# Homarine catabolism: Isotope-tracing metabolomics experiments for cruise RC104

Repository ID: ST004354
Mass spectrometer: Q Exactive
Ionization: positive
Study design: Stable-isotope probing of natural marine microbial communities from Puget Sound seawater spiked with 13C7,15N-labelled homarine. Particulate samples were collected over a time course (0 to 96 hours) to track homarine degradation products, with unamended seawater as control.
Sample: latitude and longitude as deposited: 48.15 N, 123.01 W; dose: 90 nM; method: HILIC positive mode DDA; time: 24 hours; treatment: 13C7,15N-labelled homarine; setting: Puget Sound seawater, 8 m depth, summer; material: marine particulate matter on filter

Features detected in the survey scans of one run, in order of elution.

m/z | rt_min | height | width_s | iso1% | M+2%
222.097 | 8.68 | 1.2e4 | 28 | - | -
185.092 | 8.68 | 8.3e3 | 17 | - | -
113.048 | 8.68 | 8.2e3 | 12 | - | -
341.830 | 8.68 | 7.9e3 | 35 | - | -
217.107 | 8.68 | 7.5e3 | 23 | - | -
173.128 | 8.68 | 7.4e3 | 16 | - | -
315.300 | 8.68 | 7.1e3 | 47 | - | -
100.040 | 8.70 | 3.0e4 | 34 | - | -
204.087 | 8.70 | 1.6e4 | 45 | - | -
397.756 | 8.70 | 1.4e4 | 25 | - | -
176.992 | 8.70 | 1.2e4 | 27 | - | -
246.992 | 8.70 | 1.1e4 | 70 | - | -
172.097 | 8.70 | 1.1e4 | 117 | - | -
159.030 | 8.70 | 1.0e4 | 84 | - | -
181.163 | 8.70 | 8.0e3 | 53 | - | -
421.017 | 8.70 | 7.0e3 | 11 | - | -
304.248 | 8.70 | 6.8e3 | 7 | - | -
98.985 | 8.73 | 3.6e4 | 91 | - | -
94.053 | 8.73 | 1.0e4 | 56 | - | -
200.068 | 8.73 | 8.7e3 | 19 | - | -
198.974 | 8.73 | 8.3e3 | 26 | - | -
170.117 | 8.75 | 3.3e4 | 21 | - | -
471.354 | 8.75 | 2.2e4 | 24 | - | -
176.092 | 8.75 | 1.9e4 | 23 | - | -
206.139 | 8.75 | 1.0e4 | 28 | - | -
187.126 | 8.75 | 9.5e3 | 107 | - | -
183.160 | 8.75 | 8.0e3 | 44 | - | -
159.065 | 8.77 | 9.1e3 | 16 | - | -
193.133 | 8.77 | 8.7e3 | 44 | - | -
244.118 | 8.80 | 2.0e4 | 57 | - | -
168.065 | 8.80 | 7.2e3 | 18 | - | -
167.068 | 8.81 | 2.0e4 | 41 | - | -
126.041 | 8.81 | 1.2e4 | 61 | - | -
182.078 | 8.81 | 1.2e4 | 26 | - | -
392.287 | 8.81 | 1.0e4 | 70 | - | -
131.082 | 8.81 | 8.9e3 | 95 | - | -
138.969 | 8.81 | 8.0e3 | 75 | - | -
109.101 | 8.81 | 6.8e3 | 23 | - | -
176.143 | 8.81 | 6.8e3 | 9 | - | -
135.030 | 8.84 | 2.9e4 | 16 | - | -
243.958 | 8.84 | 2.7e4 | 57 | - | -
155.060 | 8.84 | 1.9e4 | 18 | - | -
384.402 | 8.84 | 1.5e4 | 73 | - | -
155.054 | 8.84 | 1.3e4 | 16 | - | -
228.080 | 8.84 | 1.2e4 | 19 | - | -
238.093 | 8.84 | 1.1e4 | 32 | - | -
164.117 | 8.84 | 9.8e3 | 23 | - | -
190.012 | 8.84 | 9.4e3 | 8 | - | -
185.077 | 8.84 | 7.9e3 | 16 | - | -
228.984 | 8.84 | 7.8e3 | 34 | - | -
106.075 | 8.84 | 7.1e3 | 17 | - | -
187.144 | 8.86 | 1.8e4 | 123 | - | -
186.042 | 8.86 | 1.4e4 | 49 | - | -
156.057 | 8.86 | 1.2e4 | 15 | - | -
183.062 | 8.88 | 1.0e4 | 15 | - | -
123.049 | 8.88 | 8.5e3 | 16 | - | -
159.157 | 8.90 | 2.9e4 | 41 | - | -
228.981 | 8.90 | 1.5e4 | 34 | - | -
110.035 | 8.90 | 1.3e4 | 16 | - | -
188.128 | 8.90 | 1.3e4 | 48 | - | -
208.169 | 8.90 | 1.2e4 | 115 | - | -
436.342 | 8.90 | 1.1e4 | 77 | - | -
294.202 | 8.90 | 1.1e4 | 12 | - | -
164.981 | 8.90 | 9.3e3 | 31 | - | -
128.954 | 8.90 | 9.2e3 | 30 | - | -
157.061 | 8.90 | 7.4e3 | 16 | - | -
237.146 | 8.93 | 1.9e4 | 20 | - | -
340.123 | 8.93 | 1.3e4 | 16 | - | -
143.154 | 8.93 | 1.2e4 | 52 | - | -
182.032 | 8.93 | 1.1e4 | 14 | - | -
163.075 | 8.93 | 9.2e3 | 12 | - | -
190.089 | 8.93 | 8.0e3 | 15 | - | -
288.289 | 8.93 | 7.7e3 | 50 | - | -
153.041 | 8.95 | 2.0e4 | 19 | - | -
226.983 | 8.95 | 1.4e4 | 56 | - | -
179.085 | 8.95 | 1.3e4 | 16 | - | -
281.908 | 8.95 | 1.2e4 | 52 | - | -
157.028 | 8.95 | 1.2e4 | 99 | - | -
286.864 | 8.95 | 1.1e4 | 50 | - | -
222.133 | 8.95 | 1.1e4 | 52 | - | -
202.966 | 8.95 | 1.1e4 | 40 | - | -
240.149 | 8.95 | 8.8e3 | 57 | - | -
395.759 | 8.95 | 8.2e3 | 16 | - | -
324.217 | 8.95 | 8.1e3 | 30 | - | -
167.106 | 8.95 | 8.1e3 | 22 | - | -
244.263 | 8.95 | 7.9e3 | 20 | - | -
421.016 | 8.95 | 6.7e3 | 16 | - | -
122.031 | 8.97 | 4.2e4 | 15 | - | -
241.960 | 8.97 | 2.8e4 | 59 | - | -
285.200 | 8.97 | 1.9e4 | 82 | - | -
285.904 | 8.97 | 1.7e4 | 50 | - | -
119.083 | 8.97 | 1.5e4 | 31 | - | -
226.107 | 8.97 | 1.4e4 | 59 | - | -
202.931 | 8.97 | 1.1e4 | 27 | - | -
261.039 | 8.97 | 9.3e3 | 56 | - | -
318.112 | 9.00 | 2.3e4 | 64 | - | -
184.956 | 9.00 | 2.0e4 | 38 | - | -
226.946 | 9.00 | 1.3e4 | 43 | - | -
195.121 | 9.00 | 1.0e4 | 87 | - | -
173.092 | 9.00 | 9.1e3 | 30 | - | -
304.248 | 9.00 | 8.3e3 | 20 | - | -
120.688 | 9.00 | 8.2e3 | 10 | - | -
121.377 | 9.00 | 7.6e3 | 7 | - | -
427.011 | 9.00 | 7.5e3 | 9 | - | -
161.096 | 9.02 | 2.0e4 | 5 | - | -
186.954 | 9.02 | 2.0e4 | 42 | - | -
423.015 | 9.02 | 1.9e4 | 35 | - | -
112.100 | 9.02 | 1.5e4 | 18 | - | -
228.207 | 9.02 | 8.9e3 | 48 | - | -
84.012 | 9.02 | 8.6e3 | 29 | - | -
83.015 | 9.02 | 7.8e3 | 28 | - | -
124.004 | 9.02 | 7.2e3 | 12 | - | -
130.050 | 9.04 | 4.2e4 | 21 | - | -
197.040 | 9.04 | 3.0e4 | 38 | - | -
197.008 | 9.04 | 2.3e4 | 34 | - | -
229.978 | 9.04 | 1.8e4 | 42 | - | -
183.028 | 9.04 | 1.3e4 | 28 | - | -
229.199 | 9.04 | 8.5e3 | 62 | - | -
120.972 | 9.04 | 7.4e3 | 20 | - | -
199.041 | 9.04 | 6.7e3 | 8 | - | -
442.191 | 9.04 | 6.7e3 | 26 | - | -
425.012 | 9.06 | 1.7e4 | 36 | - | -
313.000 | 9.06 | 1.5e4 | 22 | - | -
204.964 | 9.06 | 1.0e4 | 29 | - | -
273.126 | 9.06 | 9.4e3 | 33 | - | -
102.536 | 9.06 | 8.7e3 | 37 | - | -
100.025 | 9.09 | 2.7e4 | 66 | - | -
161.096 | 9.09 | 2.2e4 | 60 | - | -
142.054 | 9.09 | 2.1e4 | 52 | - | -
184.044 | 9.09 | 1.7e4 | 50 | - | -
289.175 | 9.09 | 1.6e4 | 45 | - | -
213.094 | 9.09 | 1.3e4 | 63 | - | -
161.092 | 9.11 | 3.0e4 | 24 | - | -
290.859 | 9.11 | 1.4e4 | 52 | - | -
312.229 | 9.11 | 7.1e3 | 19 | - | -
155.982 | 9.11 | 7.0e3 | 31 | - | -
181.031 | 9.13 | 4.2e4 | 31 | - | -
182.024 | 9.13 | 3.4e4 | 96 | - | -
288.862 | 9.13 | 1.9e4 | 44 | - | -
198.079 | 9.13 | 1.3e4 | 30 | - | -
358.269 | 9.13 | 1.1e4 | 29 | - | -
224.948 | 9.13 | 1.1e4 | 43 | - | -
200.980 | 9.13 | 9.5e3 | 49 | - | -
225.020 | 9.13 | 9.0e3 | 38 | - | -
166.071 | 9.15 | 1.5e4 | 62 | - | -
154.134 | 9.15 | 9.5e3 | 18 | - | -
169.061 | 9.15 | 9.3e3 | 17 | - | -
136.971 | 9.15 | 8.1e3 | 71 | - | -
138.027 | 9.18 | 8.3e3 | 32 | - | -
222.115 | 9.18 | 7.9e3 | 14 | - | -
168.065 | 9.18 | 7.7e3 | 21 | - | -
84.081 | 9.18 | 7.2e3 | 25 | - | -
245.149 | 9.18 | 7.1e3 | 19 | - | -
164.092 | 9.20 | 1.0e4 | 74 | - | -
101.985 | 9.20 | 6.9e3 | 9 | - | -
156.078 | 9.23 | 2.7e4 | 7 | - | -
84.058 | 9.23 | 2.4e4 | 24 | - | -
116.002 | 9.23 | 1.2e4 | 50 | - | -
242.914 | 9.23 | 7.7e3 | 22 | - | -
140.021 | 9.25 | 2.5e4 | 91 | - | -
288.203 | 9.25 | 1.3e4 | 33 | - | -
123.049 | 9.25 | 1.1e4 | 14 | - | -
168.060 | 9.27 | 1.4e4 | 20 | - | -
153.090 | 9.27 | 1.1e4 | 15 | - | -
244.912 | 9.27 | 9.2e3 | 32 | - | -
117.114 | 9.27 | 8.5e3 | 21 | - | -
125.020 | 9.27 | 7.8e3 | 27 | - | -
160.133 | 9.30 | 1.8e4 | 22 | - | -
198.124 | 9.32 | 3.1e4 | 25 | - | -
140.997 | 9.32 | 8.8e3 | 68 | - | -
154.583 | 9.32 | 7.6e3 | 10 | - | -
109.076 | 9.34 | 3.1e4 | 22 | - | -
239.957 | 9.34 | 2.5e4 | 35 | - | -
107.071 | 9.34 | 1.7e4 | 66 | - | -
224.095 | 9.34 | 1.6e4 | 22 | - | -
120.066 | 9.34 | 8.9e3 | 68 | - | -
137.071 | 9.34 | 8.8e3 | 18 | - | -
299.160 | 9.34 | 7.9e3 | 14 | - | -
140.082 | 9.34 | 7.0e3 | 37 | - | -
213.159 | 9.34 | 6.7e3 | 14 | - | -
167.047 | 9.36 | 2.8e4 | 71 | - | -
237.959 | 9.36 | 1.7e4 | 29 | - | -
228.232 | 9.36 | 1.5e4 | 27 | - | -
96.045 | 9.36 | 1.2e4 | 26 | - | -
186.185 | 9.36 | 1.2e4 | 37 | - | -
89.060 | 9.36 | 8.9e3 | 37 | - | -
110.060 | 9.36 | 8.0e3 | 33 | - | -
198.997 | 9.36 | 7.7e3 | 17 | - | -
800.965 | 9.36 | 7.5e3 | 17 | - | -
110.084 | 9.39 | 2.3e4 | 15 | - | -
196.064 | 9.39 | 2.1e4 | 18 | - | -
80.948 | 9.39 | 1.5e4 | 36 | - | -
172.152 | 9.39 | 1.3e4 | 51 | - | -
68.050 | 9.39 | 1.2e4 | 110 | - | -
804.959 | 9.39 | 8.2e3 | 7 | - | -
802.963 | 9.41 | 8.0e3 | 21 | - | -
65.027 | 9.41 | 6.7e3 | 28 | - | -
112.062 | 9.43 | 2.0e4 | 21 | - | -
101.079 | 9.43 | 6.8e3 | 43 | - | -
192.123 | 9.46 | 3.5e4 | 19 | - | -
176.128 | 9.46 | 3.1e4 | 24 | - | -
172.037 | 9.46 | 2.2e4 | 53 | - | -
167.049 | 9.46 | 1.2e4 | 51 | - | -
260.197 | 9.46 | 1.0e4 | 45 | - | -
199.188 | 9.46 | 8.2e3 | 18 | - | -
77.039 | 9.46 | 7.0e3 | 28 | - | -
133.097 | 9.46 | 6.8e3 | 7 | - | -
196.097 | 9.48 | 3.8e4 | 17 | - | -
95.050 | 9.48 | 2.7e4 | 41 | - | -
201.196 | 9.48 | 1.7e4 | 25 | - | -
240.109 | 9.48 | 1.5e4 | 17 | - | -
258.993 | 9.48 | 1.1e4 | 7 | - | -
89.080 | 9.48 | 9.8e3 | 110 | - | -
260.990 | 9.48 | 7.7e3 | 8 | - | -
220.093 | 9.48 | 6.7e3 | 13 | - | -
121.087 | 9.50 | 3.2e4 | 15 | - | -
84.058 | 9.50 | 2.3e4 | 22 | - | -
200.962 | 9.50 | 1.3e4 | 50 | - | -
120.078 | 9.50 | 1.1e4 | 17 | - | -
114.055 | 9.50 | 1.1e4 | 23 | - | -
142.123 | 9.50 | 8.4e3 | 45 | - | -
182.117 | 9.50 | 8.2e3 | 46 | - | -
117.068 | 9.53 | 4.6e4 | 15 | - | -
121.081 | 9.53 | 3.0e4 | 17 | - | -
95.048 | 9.53 | 2.3e4 | 6 | - | -
215.089 | 9.53 | 1.9e4 | 99 | - | -
216.096 | 9.53 | 1.3e4 | 82 | - | -
263.160 | 9.53 | 9.0e3 | 19 | - | -
75.076 | 9.53 | 8.0e3 | 14 | - | -
120.084 | 9.53 | 7.2e3 | 11 | - | -
115.060 | 9.55 | 1.1e4 | 57 | - | -
536.165 | 9.55 | 8.9e3 | 59 | - | -
241.954 | 9.55 | 7.2e3 | 36 | - | -
138.055 | 9.57 | 2.3e4 | 28 | - | -
215.043 | 9.57 | 1.2e4 | 18 | - | -
115.748 | 9.57 | 9.4e3 | 11 | - | -
215.106 | 9.57 | 9.2e3 | 22 | - | -
133.063 | 9.57 | 8.6e3 | 12 | - | -
116.395 | 9.57 | 8.4e3 | 8 | - | -
168.069 | 9.57 | 7.8e3 | 5 | - | -
156.102 | 9.60 | 3.8e4 | 16 | - | -
177.054 | 9.60 | 1.5e4 | 58 | - | -
117.077 | 9.60 | 1.0e4 | 21 | - | -
179.064 | 9.60 | 9.0e3 | 92 | - | -
247.100 | 9.64 | 1.8e4 | 26 | - | -
203.043 | 9.64 | 1.2e4 | 46 | - | -
737.039 | 9.64 | 8.0e3 | 14 | - | -
765.004 | 9.64 | 8.0e3 | 12 | - | -
170.048 | 9.67 | 3.6e4 | 55 | - | -
136.971 | 9.67 | 7.6e3 | 16 | - | -
133.099 | 9.69 | 1.2e4 | 6 | - | -
174.988 | 9.69 | 7.8e3 | 12 | - | -
184.133 | 9.71 | 1.3e4 | 26 | - | -
114.987 | 9.71 | 1.2e4 | 37 | - | -
202.003 | 9.71 | 6.8e3 | 7 | - | -
252.144 | 9.73 | 1.4e4 | 60 | - | -
383.997 | 9.73 | 9.1e3 | 28 | - | -
303.155 | 9.75 | 3.8e4 | 19 | - | -
152.074 | 9.75 | 2.0e4 | 20 | - | -
217.089 | 9.75 | 1.5e4 | 58 | - | -
165.147 | 9.75 | 1.5e4 | 127 | - | -
313.143 | 9.75 | 1.2e4 | 97 | - | -
192.175 | 9.75 | 9.7e3 | 15 | - | -
755.019 | 9.78 | 4.1e4 | 45 | - | -
761.010 | 9.78 | 3.6e4 | 35 | - | -
133.099 | 9.78 | 3.4e4 | 6 | - | -
128.071 | 9.78 | 1.0e4 | 22 | - | -
184.967 | 9.78 | 7.4e3 | 7 | - | -
145.088 | 9.80 | 2.2e4 | 9 | - | -
140.011 | 9.80 | 1.5e4 | 52 | - | -
416.177 | 9.82 | 1.1e4 | 19 | - | -
237.196 | 9.82 | 8.6e3 | 28 | - | -
124.044 | 9.85 | 4.2e4 | 7 | - | -
165.054 | 9.85 | 2.3e4 | 34 | - | -
213.981 | 9.85 | 8.8e3 | 25 | - | -
113.071 | 9.85 | 8.6e3 | 18 | - | -
101.035 | 9.85 | 7.3e3 | 22 | - | -
145.075 | 9.87 | 2.4e4 | 16 | - | -
132.073 | 9.87 | 2.2e4 | 6 | - | -
146.091 | 9.87 | 2.0e4 | 13 | - | -
216.096 | 9.87 | 1.8e4 | 25 | - | -
574.034 | 9.87 | 1.5e4 | 7 | - | -
291.926 | 9.87 | 1.2e4 | 28 | - | -
168.069 | 9.87 | 9.1e3 | 14 | - | -
172.133 | 9.89 | 2.7e4 | 23 | - | -
166.109 | 9.89 | 1.6e4 | 17 | - | -
220.169 | 9.89 | 7.1e3 | 14 | - | -
148.097 | 9.92 | 3.7e4 | 24 | - | -
272.134 | 9.92 | 3.2e4 | 12 | - | -
148.092 | 9.92 | 2.0e4 | 15 | - | -
763.007 | 9.92 | 2.0e4 | 38 | - | -
223.096 | 9.92 | 1.6e4 | 99 | - | -
91.055 | 9.92 | 1.4e4 | 38 | - | -
135.102 | 9.92 | 1.1e4 | 49 | - | -
147.088 | 9.92 | 1.1e4 | 12 | - | -
255.107 | 9.92 | 1.0e4 | 15 | - | -
191.110 | 9.92 | 8.1e3 | 6 | - | -
131.710 | 9.94 | 3.8e4 | 12 | - | -
132.496 | 9.94 | 3.6e4 | 12 | - | -
753.022 | 9.94 | 2.3e4 | 41 | - | -
151.042 | 9.94 | 2.1e4 | 13 | - | -
289.929 | 9.94 | 2.0e4 | 35 | - | -
343.005 | 9.94 | 1.8e4 | 25 | - | -
213.094 | 9.94 | 1.6e4 | 27 | - | -
207.073 | 9.94 | 1.3e4 | 59 | - | -
133.063 | 9.94 | 1.3e4 | 25 | - | -
157.987 | 9.94 | 1.2e4 | 15 | - | -
394.048 | 9.94 | 9.1e3 | 12 | - | -
168.109 | 9.96 | 3.6e4 | 22 | - | -
84.058 | 9.96 | 2.8e4 | 13 | - | -
180.102 | 9.96 | 2.6e4 | 19 | - | -
163.092 | 9.96 | 1.5e4 | 22 | - | -
156.149 | 9.96 | 1.1e4 | 37 | - | -
381.999 | 9.96 | 1.0e4 | 23 | - | -
183.996 | 9.96 | 1.0e4 | 23 | - | -
869.079 | 9.96 | 9.9e3 | 8 | - | -
137.107 | 9.96 | 9.3e3 | 73 | - | -
223.954 | 9.96 | 8.8e3 | 6 | - | -
173.092 | 9.98 | 4.0e4 | 12 | - | -
136.075 | 9.98 | 3.1e4 | 33 | - | -
95.049 | 9.98 | 3.0e4 | 51 | - | -
743.094 | 9.98 | 9.8e3 | 16 | - | -
94.544 | 10.00 | 2.9e4 | 65 | - | -
60.058 | 10.00 | 2.7e4 | 12 | - | -
873.573 | 10.00 | 2.1e4 | 8 | - | -
99.056 | 10.00 | 1.8e4 | 22 | - | -
149.082 | 10.00 | 1.8e4 | 15 | - | -
555.535 | 10.00 | 1.5e4 | 21 | - | -
212.074 | 10.00 | 1.3e4 | 54 | - | -
184.967 | 10.00 | 1.2e4 | 10 | - | -
117.102 | 10.00 | 8.9e3 | 44 | - | -
193.133 | 10.00 | 8.7e3 | 70 | - | -
114.105 | 10.02 | 1.0e4 | 31 | - | -
291.933 | 10.02 | 9.3e3 | 15 | - | -
141.067 | 10.05 | 1.5e4 | 13 | - | -
103.051 | 10.09 | 1.9e4 | 19 | - | -
610.054 | 10.09 | 1.7e4 | 11 | - | -
185.987 | 10.09 | 1.2e4 | 31 | - | -
416.555 | 10.11 | 2.5e4 | 5 | - | -
365.550 | 10.11 | 2.3e4 | 19 | - | -
197.010 | 10.11 | 1.3e4 | 17 | - | -
288.202 | 10.11 | 1.1e4 | 9 | - | -
236.986 | 10.11 | 1.1e4 | 14 | - | -
86.080 | 10.13 | 2.0e4 | 22 | - | -
367.547 | 10.13 | 1.6e4 | 16 | - | -
714.563 | 10.15 | 4.4e4 | 14 | - | -
311.548 | 10.15 | 4.4e4 | 37 | - | -
71.038 | 10.15 | 4.3e4 | 35 | - | -
185.980 | 10.15 | 3.3e4 | 71 | - | -
135.027 | 10.15 | 3.2e4 | 22 | - | -
722.015 | 10.15 | 2.9e4 | 51 | - | -
135.071 | 10.15 | 2.6e4 | 23 | - | -
872.574 | 10.15 | 2.5e4 | 13 | - | -
656.066 | 10.15 | 2.3e4 | 10 | - | -
739.100 | 10.15 | 1.9e4 | 18 | - | -
741.097 | 10.15 | 1.7e4 | 25 | - | -
234.041 | 10.15 | 9.5e3 | 10 | - | -
549.064 | 10.17 | 4.4e4 | 27 | - | -
135.067 | 10.17 | 4.1e4 | 12 | - | -
135.194 | 10.17 | 3.7e4 | 9 | - | -
392.051 | 10.17 | 3.4e4 | 19 | - | -
341.045 | 10.17 | 3.0e4 | 35 | - | -
551.559 | 10.17 | 3.0e4 | 22 | - | -
134.936 | 10.17 | 2.9e4 | 20 | - | -
147.091 | 10.17 | 2.8e4 | 16 | - | -
138.022 | 10.17 | 2.8e4 | 19 | - | -
817.074 | 10.17 | 2.2e4 | 39 | - | -
216.095 | 10.17 | 1.7e4 | 16 | - | -
190.144 | 10.17 | 1.6e4 | 14 | - | -
123.634 | 10.17 | 1.2e4 | 21 | - | -
117.066 | 10.17 | 1.2e4 | 11 | - | -
421.548 | 10.19 | 2.7e4 | 23 | - | -
199.180 | 10.19 | 2.0e4 | 23 | - | -
91.042 | 10.19 | 1.7e4 | 24 | - | -
552.558 | 10.21 | 3.7e4 | 17 | - | -
61.011 | 10.21 | 3.4e4 | 10 | - | -
708.072 | 10.21 | 3.3e4 | 29 | - | -
715.562 | 10.21 | 2.8e4 | 19 | - | -
873.573 | 10.21 | 2.5e4 | 15 | - | -
823.066 | 10.21 | 2.0e4 | 29 | - | -
233.124 | 10.21 | 1.9e4 | 10 | - | -
114.055 | 10.23 | 4.4e4 | 22 | - | -
554.556 | 10.23 | 3.7e4 | 11 | - | -
337.051 | 10.23 | 3.7e4 | 16 | - | -
389.056 | 10.23 | 3.5e4 | 43 | - | -
90.061 | 10.23 | 3.5e4 | 15 | - | -
105.090 | 10.23 | 3.4e4 | 34 | - | -
819.071 | 10.23 | 3.4e4 | 27 | - | -
62.019 | 10.23 | 2.9e4 | 15 | - | -
215.088 | 10.23 | 2.7e4 | 18 | - | -
95.047 | 10.23 | 2.5e4 | 18 | - | -
555.554 | 10.23 | 2.5e4 | 22 | - | -
495.062 | 10.23 | 2.4e4 | 35 | - | -
397.044 | 10.23 | 1.3e4 | 41 | - | -
418.552 | 10.25 | 4.5e4 | 25 | - | -
658.065 | 10.25 | 4.3e4 | 11 | - | -
870.078 | 10.25 | 3.8e4 | 33 | - | -
172.007 | 10.25 | 2.9e4 | 62 | - | -
232.043 | 10.25 | 2.8e4 | 38 | - | -
135.021 | 10.25 | 2.5e4 | 20 | - | -
